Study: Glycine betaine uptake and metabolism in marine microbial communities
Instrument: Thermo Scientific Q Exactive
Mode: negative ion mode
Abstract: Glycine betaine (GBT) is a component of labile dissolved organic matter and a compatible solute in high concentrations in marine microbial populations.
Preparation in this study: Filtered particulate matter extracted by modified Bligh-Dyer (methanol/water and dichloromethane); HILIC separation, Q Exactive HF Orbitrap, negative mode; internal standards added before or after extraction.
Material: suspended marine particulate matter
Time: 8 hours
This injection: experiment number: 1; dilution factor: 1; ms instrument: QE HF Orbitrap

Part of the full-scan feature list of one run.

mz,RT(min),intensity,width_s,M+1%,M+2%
61.0049,18.96,2.7e5,25,-,-
72.9919,18.96,1.2e5,7,-,-
164.0458,18.97,2.7e5,22,-,-
256.9112,18.97,2.2e5,45,-,-
67.0290,18.97,1.7e5,6,-,-
206.9521,19.01,1.8e5,28,-,-
322.9190,19.02,1.5e5,15,-,-
88.0392,19.04,1.4e5,14,-,-
122.9664,19.04,1.1e5,8,-,-
61.9983,19.05,1.8e5,6,-,-
98.9656,19.05,1.1e5,14,-,-
165.0187,19.07,1.7e5,14,-,-
157.0115,19.07,1.3e5,24,-,-
257.9214,19.08,1.6e5,28,-,-
173.9769,19.15,1.0e5,10,-,-
272.9246,19.16,1.7e5,26,-,-
322.9188,19.18,1.6e5,26,-,-
172.9762,19.19,3.7e5,207,-,-
60.9795,19.19,2.8e5,32,-,-
184.0623,19.19,1.1e5,11,-,-
108.0555,19.21,1.0e5,12,-,-
162.9592,19.23,1.4e5,6,-,-
60.8696,19.24,5.4e5,7,-,-
123.0189,19.24,1.7e5,12,-,-
100.0029,19.24,1.1e5,20,-,-
98.9657,19.27,1.5e5,9,-,-
60.9783,19.29,2.3e5,9,-,-
277.9180,19.29,1.2e5,22,-,-
120.0192,19.29,1.1e5,11,-,-
228.9320,19.29,1.1e5,8,-,-
191.0934,19.31,1.1e5,12,-,-
129.0548,19.31,1.0e5,13,-,-
238.9486,19.32,4.2e5,93,-,-
166.0536,19.32,9.7e4,6,-,-
112.0393,19.32,8.5e4,5,-,-
266.4107,19.32,8.5e4,9,-,-
61.0044,19.34,3.2e5,12,-,-
110.0430,19.34,1.5e5,6,-,-
198.9556,19.34,1.2e5,9,-,-
132.9833,19.35,5.4e5,229,-,-
60.8696,19.37,4.2e5,5,-,-
60.9790,19.37,3.0e5,25,-,-
162.9593,19.37,1.4e5,6,-,-
89.0232,19.38,1.3e5,27,-,-
245.9141,19.38,9.3e4,8,-,-
61.0270,19.40,3.6e5,63,-,-
206.9522,19.43,1.6e5,7,-,-
60.9571,19.45,2.8e5,9,-,-
150.0300,19.45,1.9e5,36,-,-
165.0775,19.45,1.8e5,14,-,-
127.0503,19.45,1.5e5,20,-,-
108.0556,19.46,1.1e5,6,-,-
114.9352,19.48,1.4e5,33,-,-
110.0236,19.48,1.1e5,15,-,-
90.0086,19.50,5.2e5,9,-,-
120.0193,19.50,2.0e5,8,-,-
138.0298,19.50,1.6e5,12,-,-
268.9191,19.50,1.5e5,8,-,-
89.0133,19.50,1.3e5,24,-,-
158.0351,19.50,1.2e5,7,-,-
166.0535,19.51,1.4e5,6,-,-
60.8695,19.53,5.7e5,8,-,-
100.0029,19.53,1.3e5,5,-,-
107.0240,19.54,5.2e5,5,-,-
65.9972,19.54,4.0e5,22,-,-
189.0776,19.54,3.9e5,8,-,-
69.0082,19.54,3.5e5,11,-,-
67.0290,19.54,3.3e5,8,-,-
93.0083,19.54,3.2e5,8,-,-
76.0028,19.54,3.1e5,11,-,-
125.0346,19.54,3.1e5,42,-,-
152.0457,19.54,2.4e5,12,-,-
113.0345,19.54,2.3e5,10,-,-
134.0714,19.54,1.8e5,12,-,-
165.0186,19.54,1.6e5,12,-,-
205.0727,19.54,1.4e5,8,-,-
119.0604,19.54,1.3e5,11,-,-
157.0115,19.54,1.3e5,10,-,-
98.0348,19.54,1.2e5,7,-,-
107.0433,19.56,5.1e5,6,-,-
72.0079,19.56,2.2e5,69,-,-
214.0803,19.56,1.9e5,101,-,-
94.0286,19.56,1.9e5,24,-,-
135.0554,19.56,1.8e5,17,-,-
191.0933,19.56,1.7e5,8,-,-
88.0392,19.56,1.5e5,8,-,-
112.9981,19.56,1.4e5,22,-,-
174.0777,19.56,1.1e5,7,-,-
60.8695,19.57,5.2e5,9,-,-
205.1594,19.57,1.8e5,30,-,-
133.0591,19.57,1.2e5,12,-,-
61.0177,19.59,3.0e5,11,-,-
272.9243,19.59,1.4e5,17,-,-
115.0138,19.61,8.2e4,8,-,-
249.9703,19.62,1.2e5,30,-,-
188.9538,19.62,1.2e5,41,-,-
265.9103,19.64,1.4e5,14,-,-
75.9934,19.65,3.1e5,169,-,-
227.9202,19.65,2.5e5,31,-,-
138.0187,19.65,2.1e5,6,-,-
